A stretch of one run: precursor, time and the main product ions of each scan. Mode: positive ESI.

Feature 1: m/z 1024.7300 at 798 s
297.2804(4%)
441.2242(3%)
532.3422(7%)
562.4658(4%)
617.3825(5%)
624.4936(4%)
723.4775(3%)
726.7466(3%)
728.5394(8%)
829.0593(3%)
857.5497(6%)
858.3250(4%)
867.2896(3%)
970.7120(4%)
971.0893(4%)
984.1365(3%)
1008.2167(5%)
1024.7390(100%)

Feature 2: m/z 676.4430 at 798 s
108.0851(52%)
117.0927(100%)
174.1391(33%)
206.1555(69%)
360.1882(34%)
411.2687(69%)
435.2430(30%)
480.8625(90%)
543.8712(37%)
551.3459(30%)
565.3116(33%)
570.8554(45%)
587.5158(33%)
597.6855(42%)
631.4738(30%)
632.4201(33%)
650.4448(71%)
664.5032(34%)

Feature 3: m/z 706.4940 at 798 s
115.0717(11%)
117.0920(20%)
117.1001(18%)
166.1310(26%)
175.1340(42%)
233.1772(23%)
283.1568(16%)
289.2300(24%)
316.0611(11%)
373.2013(28%)
436.1637(13%)
538.4488(16%)
557.8301(11%)
591.5256(11%)
673.4286(20%)
688.6389(14%)
689.4509(18%)
706.4934(100%)

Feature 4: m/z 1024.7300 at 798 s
117.0884(1%)
297.2649(1%)
313.1308(1%)
465.2814(1%)
589.4941(1%)
615.8348(1%)
629.5190(2%)
638.0943(1%)
742.5887(1%)
807.0355(2%)
872.4049(1%)
942.9167(2%)
981.6321(1%)
989.6024(1%)
992.1732(3%)
1007.5154(1%)
1010.3453(1%)
1024.7169(100%)

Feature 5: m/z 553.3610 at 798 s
135.0689(4%)
180.1429(4%)
218.0494(8%)
219.0000(5%)
276.1412(5%)
283.1766(3%)
327.1987(4%)
340.1310(4%)
341.3516(6%)
379.2439(4%)
430.2986(4%)
432.3139(6%)
458.2909(4%)
478.8674(8%)
513.4197(5%)
518.4672(4%)
536.4747(8%)
553.3688(100%)

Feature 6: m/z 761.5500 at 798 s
99.0826(23%)
101.0740(26%)
131.0328(19%)
169.0843(19%)
174.9716(22%)
207.1377(38%)
233.1654(19%)
310.2232(23%)
401.9813(36%)
485.3076(23%)
526.8677(26%)
571.3734(19%)
579.8308(30%)
670.4985(41%)
670.5474(21%)
720.3962(22%)
728.5061(55%)
761.5413(100%)

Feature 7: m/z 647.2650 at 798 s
137.0968(60%)
157.1010(100%)
239.1781(73%)
317.2808(70%)
318.1999(77%)
361.2423(60%)
367.2080(67%)
409.3085(60%)
421.3417(60%)
461.3636(80%)
471.1146(97%)
539.5059(63%)
546.3789(60%)
604.3586(80%)
607.3831(63%)
614.9091(63%)
642.8854(93%)
644.8190(70%)

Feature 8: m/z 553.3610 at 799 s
97.1097(36%)
135.1169(56%)
138.0938(51%)
214.1369(64%)
233.1761(38%)
272.9710(76%)
282.2837(100%)
295.1155(40%)
306.2011(45%)
327.2052(71%)
389.2495(44%)
405.2470(64%)
451.3326(49%)
469.2454(91%)
469.2700(38%)
480.2946(44%)
521.3372(45%)
535.5216(45%)

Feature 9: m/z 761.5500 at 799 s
125.0332(46%)
157.1299(42%)
205.0554(26%)
207.1354(33%)
222.1329(53%)
333.3141(32%)
389.2798(43%)
447.3114(27%)
475.3200(41%)
491.4462(33%)
548.3393(27%)
592.5167(60%)
603.5253(30%)
618.5108(68%)
663.5208(27%)
721.0046(30%)
728.4849(84%)
728.5099(100%)

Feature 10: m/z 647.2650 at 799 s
89.0604(33%)
101.0930(41%)
108.0881(49%)
119.0850(33%)
173.0906(45%)
275.1502(34%)
302.2740(29%)
307.1853(38%)
417.2730(88%)
421.2845(33%)
425.2661(51%)
448.3069(44%)
458.3060(86%)
521.3790(37%)
568.4736(52%)
625.4223(100%)
629.5011(30%)
630.4328(40%)

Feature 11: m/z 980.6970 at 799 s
223.1440(1%)
282.0577(1%)
290.0984(1%)
328.7504(1%)
357.0824(1%)
430.0919(1%)
549.9490(2%)
664.0163(1%)
677.4406(1%)
680.7349(1%)
750.8405(2%)
773.0369(1%)
780.2191(1%)
830.2759(1%)
853.5941(1%)
948.1801(2%)
967.8246(2%)
980.6851(100%)

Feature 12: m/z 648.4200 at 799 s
157.0861(33%)
183.1236(33%)
212.1681(44%)
294.2356(33%)
305.2558(45%)
411.2597(44%)
455.2997(44%)
495.1511(39%)
495.3644(36%)
513.9238(39%)
520.0043(73%)
554.3879(44%)
593.1970(36%)
608.3162(37%)
608.4105(66%)
614.5187(33%)
632.4101(34%)
648.4123(100%)

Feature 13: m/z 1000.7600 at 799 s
227.2015(8%)
228.2015(1%)
299.2053(1%)
509.3506(1%)
664.2604(1%)
674.4567(1%)
831.5375(1%)
914.6603(1%)
926.7399(1%)
930.3362(1%)
983.6564(1%)
984.1832(1%)
1000.7531(100%)

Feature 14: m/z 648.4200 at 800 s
158.1345(71%)
177.1122(50%)
204.1548(100%)
233.1801(74%)
249.1408(50%)
264.2668(66%)
319.1641(50%)
346.1353(74%)
469.4089(71%)
486.4411(61%)
544.3293(55%)
559.4825(55%)
570.8624(66%)
581.4551(50%)
611.4794(53%)
630.9021(55%)
631.3691(74%)
631.4636(58%)

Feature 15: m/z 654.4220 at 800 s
115.0714(31%)
115.0806(84%)
119.0038(31%)
123.0401(28%)
157.1164(30%)
165.8665(30%)
187.1111(30%)
221.1407(31%)
290.1989(40%)
339.3053(100%)
353.2775(31%)
395.1348(40%)
553.2025(40%)
571.3725(40%)
611.9155(49%)
613.4720(30%)
626.2705(54%)
642.0956(30%)

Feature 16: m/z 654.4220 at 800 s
59.0524(88%)
167.1385(28%)
196.1784(28%)
255.1543(29%)
259.1586(32%)
277.2481(25%)
303.2169(32%)
321.2619(25%)
326.1836(57%)
335.2319(45%)
403.2685(100%)
433.4579(85%)
485.3342(36%)
569.3188(26%)
573.5147(30%)
613.3901(33%)
619.4623(26%)
619.5093(36%)

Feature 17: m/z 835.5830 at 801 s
222.1045(9%)
227.7703(10%)
245.1941(5%)
281.0928(5%)
282.0567(12%)
295.1043(6%)
357.0804(5%)
431.0862(10%)
432.0895(6%)
443.1452(8%)
529.3621(10%)
553.1809(6%)
647.4465(7%)
731.4874(8%)
764.5582(6%)
788.3958(6%)
808.5457(7%)
835.5813(100%)

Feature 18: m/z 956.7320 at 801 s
175.2145(1%)
227.2028(12%)
228.2002(1%)
228.2151(1%)
229.2098(1%)
294.1912(1%)
447.2901(1%)
482.7270(1%)
516.5442(1%)
591.3127(1%)
657.9998(1%)
662.3203(1%)
728.4941(1%)
939.6241(1%)
940.5328(1%)
940.7143(1%)
948.1494(1%)
956.7227(100%)

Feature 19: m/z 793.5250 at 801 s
179.1100(2%)
255.1494(2%)
348.2710(2%)
363.2423(2%)
364.3184(3%)
378.1537(2%)
611.4691(2%)
621.0242(2%)
626.4099(2%)
648.4591(2%)
661.3737(2%)
663.4564(2%)
757.5006(2%)
763.6110(4%)
773.6624(2%)
777.2045(2%)
779.4811(2%)
793.5287(100%)

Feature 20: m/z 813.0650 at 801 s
59.0541(15%)
81.0688(23%)
117.0523(89%)
117.0599(100%)
117.0998(22%)
131.0643(23%)
174.0194(17%)
206.1357(17%)
215.1220(29%)
235.1598(17%)
291.2285(27%)
481.3480(17%)
548.5168(22%)
652.5892(36%)
705.5264(17%)
777.5300(17%)
777.5596(22%)
793.8417(19%)

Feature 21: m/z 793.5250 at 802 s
117.0523(2%)
344.9443(3%)
421.3110(2%)
505.3394(3%)
525.1969(3%)
538.7057(5%)
555.3948(4%)
627.8877(3%)
640.1566(3%)
641.9359(3%)
643.4554(2%)
677.0962(2%)
721.5433(5%)
757.7116(3%)
758.0179(10%)
780.5078(4%)
791.1909(3%)
793.5257(100%)

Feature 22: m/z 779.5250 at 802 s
117.0879(4%)
131.0717(4%)
157.1227(6%)
159.1407(2%)
175.1428(4%)
213.0635(2%)
239.2315(10%)
252.1943(6%)
314.2201(3%)
445.4044(4%)
497.1793(3%)
542.4073(3%)
561.2995(3%)
562.6975(3%)
564.4807(3%)
681.4314(3%)
697.0185(3%)
779.5341(100%)

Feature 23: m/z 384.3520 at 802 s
93.0725(100%)
102.0137(57%)
114.0146(46%)
125.0687(44%)
129.0738(55%)
149.1358(65%)
157.1016(50%)
208.1104(74%)
220.2120(44%)
225.1117(46%)
231.1768(46%)
245.1892(52%)
247.0611(46%)
277.1382(50%)
303.2557(52%)
303.3029(46%)
366.3787(85%)
367.1424(52%)

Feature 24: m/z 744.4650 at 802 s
57.0353(6%)
227.1328(5%)
237.1584(5%)
259.2152(8%)
299.1881(3%)
370.2358(4%)
384.3369(3%)
397.2197(7%)
460.9469(4%)
539.4339(8%)
558.3333(4%)
660.3754(4%)
663.3822(4%)
697.7076(3%)
699.4948(3%)
704.6000(3%)
715.8040(3%)
744.4721(100%)

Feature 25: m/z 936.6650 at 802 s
133.0874(2%)
175.1434(4%)
209.1423(2%)
223.1407(2%)
233.1718(1%)
265.1707(2%)
327.1822(2%)
330.2223(2%)
369.1022(2%)
409.2981(2%)
562.7139(2%)
565.0918(2%)
581.7936(1%)
643.5284(2%)
729.9924(2%)
840.4963(1%)
852.5804(2%)
936.6606(100%)

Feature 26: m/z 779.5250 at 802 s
99.0834(1%)
117.0934(3%)
117.1006(2%)
180.1768(1%)
387.2999(1%)
416.3304(1%)
501.3201(6%)
501.4332(2%)
507.3176(1%)
564.4637(2%)
597.3801(1%)
663.2877(1%)
680.9249(1%)
706.4860(3%)
717.4933(2%)
736.9860(1%)
771.9147(2%)
779.5305(100%)

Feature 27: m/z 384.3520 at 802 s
83.0568(63%)
85.1021(42%)
97.0954(54%)
101.0605(40%)
121.0916(37%)
121.1011(38%)
124.0900(100%)
149.1323(92%)
153.1264(40%)
161.1366(38%)
191.1819(38%)
195.0380(90%)
242.1238(46%)
257.8759(42%)
282.1505(87%)
344.3162(46%)
366.2699(77%)
367.2572(56%)

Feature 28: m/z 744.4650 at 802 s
112.1101(3%)
177.1136(2%)
195.0101(4%)
227.1283(4%)
228.1360(3%)
229.1544(7%)
366.2279(2%)
395.2834(2%)
397.2198(2%)
415.2026(2%)
415.2429(4%)
468.2427(2%)
503.3701(3%)
593.3024(2%)
629.4887(3%)
662.2669(2%)
709.5190(6%)
744.4694(100%)

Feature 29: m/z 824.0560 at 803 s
117.0563(2%)
117.1003(4%)
175.1379(2%)
218.9657(1%)
306.1485(2%)
309.1383(2%)
347.2437(2%)
502.3557(2%)
507.3566(2%)
531.5519(1%)
558.9493(2%)
600.2755(1%)
665.4817(1%)
717.5673(2%)
739.4887(1%)
756.3630(1%)
788.2368(2%)
824.0604(100%)

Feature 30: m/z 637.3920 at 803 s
109.1078(7%)
163.0763(6%)
231.1769(8%)
269.2261(13%)
281.1540(6%)
327.3327(14%)
339.2859(10%)
358.2671(7%)
371.2491(6%)
417.7843(8%)
419.3517(6%)
452.3449(8%)
521.3638(7%)
547.5305(6%)
575.5024(10%)
593.6045(9%)
620.4176(7%)
637.3909(100%)

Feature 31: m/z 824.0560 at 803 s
203.0946(2%)
233.1735(1%)
291.2227(3%)
417.0375(2%)
457.2979(2%)
521.4204(1%)
550.4517(3%)
564.4449(1%)
576.5946(1%)
611.5093(1%)
628.4538(2%)
661.4578(1%)
723.5481(1%)
749.7139(1%)
795.5586(3%)
814.5557(2%)
822.3058(1%)
824.0539(100%)

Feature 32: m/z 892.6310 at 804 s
112.1136(1%)
117.0923(1%)
216.1615(1%)
223.0692(1%)
249.1802(1%)
267.1998(1%)
308.2483(1%)
453.3215(1%)
455.7303(1%)
504.3369(1%)
565.3818(1%)
694.7114(1%)
725.4468(1%)
778.2179(2%)
840.6339(1%)
849.6932(1%)
871.1202(2%)
892.6315(100%)

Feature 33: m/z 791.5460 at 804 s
131.0729(22%)
157.1013(9%)
222.1296(10%)
227.1226(11%)
251.1580(16%)
271.7246(8%)
273.6978(20%)
295.2269(10%)
426.2646(8%)
447.3075(18%)
479.0464(15%)
504.2442(9%)
563.3879(10%)
594.3973(15%)
595.3472(9%)
628.4023(10%)
657.4364(14%)
791.5380(100%)

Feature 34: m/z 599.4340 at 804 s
133.0880(4%)
201.1108(7%)
201.1239(4%)
327.2559(100%)
328.2560(19%)
599.4382(15%)

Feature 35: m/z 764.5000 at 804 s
74.0958(40%)
95.0869(98%)
141.1286(56%)
161.1034(98%)
197.1212(56%)
233.1675(44%)
266.1483(48%)
271.1577(44%)
383.2084(86%)
451.1805(40%)
461.6798(86%)
628.2914(48%)
659.5777(100%)
679.4255(48%)
680.8961(54%)
728.5127(50%)
729.5043(48%)
736.5435(44%)

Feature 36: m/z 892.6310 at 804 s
117.0926(1%)
137.0970(1%)
186.1189(1%)
227.1535(2%)
329.2432(2%)
347.2156(1%)
426.2809(1%)
508.7343(1%)
699.8481(1%)
703.4595(1%)
748.4587(1%)
794.5416(2%)
811.0993(1%)
829.6674(1%)
849.5648(1%)
853.3500(1%)
875.4863(1%)
892.6337(100%)

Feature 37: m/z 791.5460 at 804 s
59.0506(4%)
115.0736(4%)
131.0770(4%)
184.8049(3%)
247.1507(3%)
271.1880(5%)
294.2063(4%)
296.2246(4%)
331.2317(3%)
403.2438(3%)
515.7610(4%)
605.4172(6%)
703.4958(3%)
708.4726(3%)
711.4088(4%)
757.5161(13%)
774.4923(3%)
791.5514(100%)

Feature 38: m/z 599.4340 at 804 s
201.1111(12%)
202.1174(9%)
327.2523(100%)
327.2771(8%)
328.2550(10%)
328.2739(5%)
415.2581(7%)
566.4768(5%)

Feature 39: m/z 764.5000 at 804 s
113.1036(3%)
175.1339(5%)
203.1493(4%)
259.1176(4%)
293.2175(3%)
378.2198(8%)
389.2595(5%)
409.2925(3%)
451.4164(4%)
455.2473(4%)
492.3828(3%)
583.2663(4%)
585.3622(5%)
651.4454(3%)
667.5981(6%)
694.5170(3%)
753.9545(6%)
764.5095(100%)

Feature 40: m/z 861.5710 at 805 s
221.0849(1%)
231.1596(1%)
233.1741(1%)
249.1751(1%)
275.1785(1%)
384.2443(1%)
441.1313(1%)
541.8375(1%)
563.1902(1%)
564.4716(1%)
599.4586(1%)
605.3435(1%)
606.5057(1%)
654.1923(1%)
755.5421(1%)
811.4888(1%)
844.6797(1%)
861.5698(100%)

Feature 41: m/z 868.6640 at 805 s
103.0761(8%)
227.2004(100%)
228.1883(5%)
228.1957(14%)
228.2225(4%)
280.1496(12%)
281.2414(6%)
397.3614(5%)
414.7816(4%)
464.3773(5%)
608.8160(5%)
648.3307(10%)
753.5343(7%)
783.5020(8%)
822.5685(4%)
823.2411(8%)
840.5255(5%)
852.2760(6%)

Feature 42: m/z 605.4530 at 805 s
127.0419(16%)
179.1418(14%)
180.0930(26%)
188.1281(22%)
207.1401(15%)
292.2218(15%)
293.2055(35%)
293.2161(100%)
293.2952(20%)
305.1483(19%)
327.3376(13%)
435.2576(16%)
461.4345(13%)
479.3173(16%)
486.2861(14%)
491.4005(20%)
532.3386(15%)
560.4865(15%)

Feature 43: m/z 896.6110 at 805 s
117.0685(3%)
133.0891(2%)
167.1115(3%)
175.1310(2%)
272.2021(2%)
328.7642(4%)
375.1902(3%)
391.2248(3%)
457.3097(8%)
594.9941(3%)
840.6346(3%)
854.8871(3%)
868.8985(5%)
879.5732(3%)
879.7015(6%)
881.1984(3%)
881.9855(3%)
896.6136(100%)

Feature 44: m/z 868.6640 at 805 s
131.0374(1%)
157.1200(1%)
159.1319(1%)
227.2026(14%)
227.2108(5%)
228.1986(3%)
228.2103(2%)
263.1955(1%)
267.2438(1%)
311.3480(2%)
453.7303(2%)
515.4349(1%)
561.3794(1%)
582.3970(1%)
607.1705(1%)
664.5940(1%)
769.7432(1%)
868.6731(100%)

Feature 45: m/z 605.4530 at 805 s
129.0185(18%)
145.1061(26%)
149.1422(34%)
159.1154(19%)
166.1254(20%)
187.1537(50%)
258.8916(20%)
293.1276(17%)
293.1963(27%)
293.2134(100%)
327.2451(21%)
354.6863(17%)
368.3536(30%)
531.3359(20%)
543.4033(21%)
545.4917(17%)
564.3616(22%)
565.4991(18%)

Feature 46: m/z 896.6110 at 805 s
171.1741(4%)
175.1333(5%)
278.1983(4%)
349.2285(5%)
369.3858(7%)
388.2104(4%)
421.3753(5%)
479.2938(5%)
518.8788(5%)
561.5239(6%)
587.3602(4%)
622.6141(5%)
663.4193(4%)
664.3298(8%)
729.0024(5%)
814.6794(4%)
847.5503(5%)
896.6140(100%)

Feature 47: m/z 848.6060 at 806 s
99.0423(4%)
115.0853(7%)
117.0932(2%)
133.0872(2%)
165.1001(2%)
186.1242(2%)
194.1172(3%)
214.1409(2%)
223.1536(4%)
397.2642(3%)
444.8232(2%)
445.2832(2%)
461.0536(2%)
627.9716(5%)
628.1254(2%)
632.5893(3%)
739.5079(2%)
848.6036(100%)

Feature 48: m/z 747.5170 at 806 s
206.1269(8%)
233.1835(5%)
244.1667(5%)
291.1961(5%)
337.2759(5%)
353.6736(8%)
354.2168(6%)
441.2617(5%)
441.2866(15%)
457.8988(15%)
538.2941(6%)
562.3593(6%)
640.9165(6%)
665.8988(5%)
685.3914(6%)
708.4796(8%)
732.5386(8%)
747.5145(100%)

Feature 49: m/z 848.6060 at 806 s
117.0891(2%)
194.1180(1%)
219.1634(1%)
223.1566(2%)
233.1716(1%)
309.2129(2%)
465.3500(1%)
505.3383(1%)
525.5739(1%)
561.4460(1%)
595.4007(1%)
635.3961(1%)
695.4454(2%)
703.1100(1%)
729.9770(1%)
842.1014(1%)
842.8793(1%)
848.6032(100%)

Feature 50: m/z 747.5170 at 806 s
58.0348(6%)
99.0538(5%)
133.0850(6%)
141.1668(7%)
157.1177(5%)
229.2197(8%)
245.2117(5%)
285.1252(16%)
329.1324(7%)
397.2524(5%)
419.2200(6%)
429.2811(6%)
444.7004(5%)
582.3801(8%)
601.2793(7%)
641.3924(13%)
742.8298(6%)
747.5101(100%)

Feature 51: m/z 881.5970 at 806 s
110.9584(3%)
146.0993(2%)
291.1713(2%)
339.6811(6%)
430.9474(2%)
463.2661(2%)
517.8124(2%)
542.4991(2%)
567.5561(2%)
590.4608(2%)
594.4282(2%)
742.8187(2%)
791.8641(2%)
855.6559(2%)
863.7272(2%)
872.0384(2%)
876.0709(3%)
881.5995(100%)

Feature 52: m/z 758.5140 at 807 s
163.1383(3%)
179.9178(2%)
204.1495(2%)
243.1509(2%)
305.1209(3%)
327.0916(2%)
422.2461(3%)
429.0918(2%)
439.2702(5%)
459.2923(2%)
544.6444(2%)
603.4350(2%)
633.4217(2%)
633.4398(2%)
671.0753(2%)
682.5576(2%)
755.1682(2%)
758.5098(100%)

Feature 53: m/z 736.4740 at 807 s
101.0573(51%)
117.0874(25%)
117.0946(47%)
137.1027(34%)
175.1311(39%)
176.1387(31%)
241.0909(28%)
320.2371(27%)
349.2643(100%)
400.2385(28%)
430.2879(26%)
508.3415(26%)
559.4102(32%)
561.3724(33%)
579.4877(25%)
652.4515(26%)
654.4369(42%)
672.2616(27%)

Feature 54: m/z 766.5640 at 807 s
99.0788(27%)
106.0922(36%)
117.0885(64%)
117.0975(65%)
118.0962(81%)
176.1400(25%)
216.1765(40%)
252.1972(99%)
259.1028(27%)
326.2242(27%)
340.2211(52%)
382.2202(36%)
444.2489(27%)
592.5175(43%)
593.5046(100%)
615.5659(27%)
742.0139(31%)
766.5668(83%)

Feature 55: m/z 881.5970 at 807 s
115.0819(2%)
238.1761(2%)
253.1939(1%)
257.1476(4%)
311.3352(2%)
364.7249(2%)
409.3371(3%)
519.4946(2%)
571.4502(1%)
595.3935(1%)
621.4203(2%)
626.4188(1%)
737.5800(2%)
759.5739(1%)
828.1001(2%)
853.5950(1%)
874.1158(1%)
881.5968(100%)

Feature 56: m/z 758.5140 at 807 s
117.0911(1%)
125.1040(2%)
175.1354(2%)
277.1962(1%)
409.3020(2%)
440.3151(1%)
475.0211(1%)
480.2996(1%)
486.2645(1%)
564.5453(1%)
576.3845(2%)
617.4761(1%)
651.9956(1%)
697.6147(1%)
740.3889(1%)
744.7743(1%)
754.5995(1%)
758.5196(100%)

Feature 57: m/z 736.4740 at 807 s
99.0864(6%)
101.0566(3%)
204.1614(3%)
216.1762(6%)
225.1578(3%)
230.1584(3%)
261.1346(3%)
276.2702(3%)
333.2195(3%)
333.2423(3%)
405.2988(4%)
409.8457(3%)
464.4226(3%)
570.4705(4%)
637.4175(3%)
646.0047(3%)
660.3328(4%)
736.4780(100%)

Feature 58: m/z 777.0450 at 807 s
59.0504(11%)
117.0902(100%)
117.0956(34%)
157.0975(24%)
175.1369(56%)
186.1262(41%)
215.1428(38%)
233.1656(12%)
233.1796(45%)
237.1546(21%)
244.1584(13%)
244.1679(19%)
271.2000(25%)
277.1918(14%)
291.2135(11%)
503.3144(12%)
532.3611(27%)
595.3890(12%)

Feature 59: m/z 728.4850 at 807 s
117.0921(1%)
131.0717(1%)
166.0897(1%)
223.0785(2%)
274.1940(1%)
367.2678(1%)
380.3442(1%)
394.3157(1%)
407.3067(1%)
408.3141(1%)
415.0338(1%)
600.1058(1%)
637.3970(1%)
652.4547(1%)
711.4738(1%)
715.8009(1%)
721.4544(1%)
728.4937(100%)

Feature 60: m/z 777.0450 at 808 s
59.0524(20%)
81.0341(19%)
117.0872(17%)
117.0965(65%)
157.1039(30%)
175.1370(23%)
186.1217(100%)
215.1391(24%)
215.1503(18%)
233.1700(29%)
233.1834(36%)
273.1805(27%)
291.2177(29%)
429.2974(12%)
547.3476(13%)
644.1216(16%)
733.5417(17%)
760.5738(15%)

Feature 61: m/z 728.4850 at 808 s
97.0646(1%)
117.0871(2%)
131.0717(1%)
149.0566(1%)
261.1875(1%)
275.1817(1%)
281.1051(1%)
454.7213(1%)
487.3494(1%)
510.3732(1%)
575.8701(1%)
580.2192(1%)
673.5736(1%)
681.6325(1%)
692.4952(1%)
699.3177(1%)
711.6744(1%)
728.4938(100%)

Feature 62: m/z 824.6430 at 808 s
115.0757(1%)
118.1029(2%)
227.2003(12%)
228.2016(2%)
234.1334(1%)
285.2636(1%)
317.2669(1%)
442.3266(1%)
509.4082(1%)
538.7848(3%)
573.4572(1%)
599.4079(1%)
614.6274(1%)
772.5927(1%)
780.5954(1%)
792.4451(1%)
809.0643(1%)
824.6489(100%)

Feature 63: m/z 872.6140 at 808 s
115.0775(9%)
186.1191(31%)
186.1398(10%)
208.1366(9%)
215.1563(26%)
233.1816(24%)
244.1699(13%)
291.2210(19%)
293.2182(18%)
329.1865(10%)
427.2728(11%)
430.2879(15%)
559.8621(12%)
587.4334(10%)
659.4322(11%)
797.0643(17%)
832.9857(10%)
872.6121(100%)

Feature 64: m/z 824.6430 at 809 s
59.0507(1%)
115.0868(1%)
159.0965(1%)
173.1201(1%)
175.2265(1%)
227.1888(2%)
227.1996(11%)
228.2005(2%)
271.2354(1%)
290.1907(1%)
345.1967(1%)
467.3333(1%)
491.3649(2%)
519.0075(1%)
582.2592(1%)
590.5212(1%)
648.4240(1%)
824.6492(100%)

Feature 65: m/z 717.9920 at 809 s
101.0594(100%)
103.0633(23%)
115.0753(19%)
141.0890(22%)
159.1030(31%)
163.1047(20%)
178.1124(19%)
207.1266(82%)
217.1414(52%)
236.1459(22%)
331.2433(22%)
390.2846(19%)
471.2900(19%)
538.5292(27%)
604.4012(19%)
618.5104(19%)
683.5595(25%)
710.5166(38%)

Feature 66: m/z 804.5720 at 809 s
157.1198(4%)
159.0393(6%)
177.1136(5%)
178.0943(4%)
357.2457(5%)
388.2934(4%)
456.2607(4%)
456.4101(3%)
491.4685(5%)
547.3646(3%)
578.9131(4%)
591.3437(4%)
674.4986(3%)
686.9129(4%)
741.5009(4%)
782.9720(4%)
785.5823(4%)
804.5719(100%)

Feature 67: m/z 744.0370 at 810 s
59.0469(12%)
59.0520(8%)
99.0841(7%)
101.0971(8%)
115.0738(16%)
117.0904(100%)
175.1360(57%)
176.1520(26%)
204.1606(48%)
231.1633(7%)
233.1828(17%)
234.1837(8%)
291.2292(15%)
419.2321(19%)
506.0678(8%)
550.4906(8%)
653.4460(7%)
677.8474(8%)

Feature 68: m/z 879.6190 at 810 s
95.0480(17%)
116.0811(25%)
185.1140(48%)
243.1620(47%)
252.1692(100%)
313.1981(33%)
389.2687(34%)
447.3138(20%)
455.8248(18%)
542.3586(24%)
563.3774(66%)
571.8997(32%)
607.4057(26%)
621.4208(39%)
680.4701(27%)
717.6493(22%)
853.5812(39%)
879.6153(86%)

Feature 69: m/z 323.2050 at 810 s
98.9862(41%)
109.0535(22%)
112.9620(19%)
178.1658(22%)
196.1173(22%)
221.0758(18%)
225.1546(18%)
239.0867(18%)
240.0804(19%)
266.0261(25%)
267.0207(24%)
279.0954(30%)
280.1188(25%)
282.0321(19%)
282.0559(100%)
283.0516(33%)
284.0356(18%)
306.2509(20%)

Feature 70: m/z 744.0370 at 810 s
108.0823(20%)
115.0709(16%)
115.0783(32%)
117.0947(100%)
118.0944(16%)
175.1309(89%)
175.1417(38%)
195.1423(15%)
204.1526(23%)
233.1704(46%)
262.2068(38%)
349.2707(16%)
391.0787(15%)
465.3423(17%)
483.3685(20%)
541.4375(15%)
663.6754(23%)
675.5203(20%)

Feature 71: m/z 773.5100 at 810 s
157.1244(1%)
175.1306(1%)
231.0700(1%)
282.7194(2%)
320.2511(1%)
350.2727(1%)
524.3759(1%)
547.3832(1%)
643.4689(1%)
739.5762(1%)
773.5169(100%)

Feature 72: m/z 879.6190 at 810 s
117.0918(23%)
157.1053(39%)
175.1359(20%)
185.1098(25%)
194.1269(21%)
231.1642(28%)
252.1716(19%)
273.1951(18%)
301.7103(28%)
310.2062(19%)
397.2642(32%)
448.3125(19%)
471.6531(18%)
621.4080(22%)
796.5828(32%)
835.4269(27%)
872.1190(27%)
879.6213(100%)

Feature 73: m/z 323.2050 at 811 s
98.9846(100%)
107.0901(96%)
151.0725(73%)
181.0983(42%)
185.1308(50%)
199.1399(81%)
268.0169(37%)
281.0517(69%)
282.0587(48%)
282.3216(67%)
283.0517(58%)
294.1865(56%)
306.2680(42%)

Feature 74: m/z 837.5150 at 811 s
99.0809(1%)
117.0909(2%)
158.1152(1%)
182.1503(1%)
191.1277(1%)
233.1720(1%)
362.2303(1%)
367.1523(1%)
447.1756(1%)
465.3606(1%)
526.3358(1%)
626.4493(1%)
641.3548(1%)
676.1847(1%)
773.6993(1%)
775.2747(1%)
822.5405(1%)
837.5175(100%)

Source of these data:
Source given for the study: cover crops
Preparation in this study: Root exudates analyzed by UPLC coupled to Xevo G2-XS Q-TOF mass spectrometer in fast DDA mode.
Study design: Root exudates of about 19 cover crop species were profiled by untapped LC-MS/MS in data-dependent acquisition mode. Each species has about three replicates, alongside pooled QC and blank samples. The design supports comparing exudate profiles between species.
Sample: material: root exudate
Project: CoverCrop RootExudates LCMS/MS DDA
Accession: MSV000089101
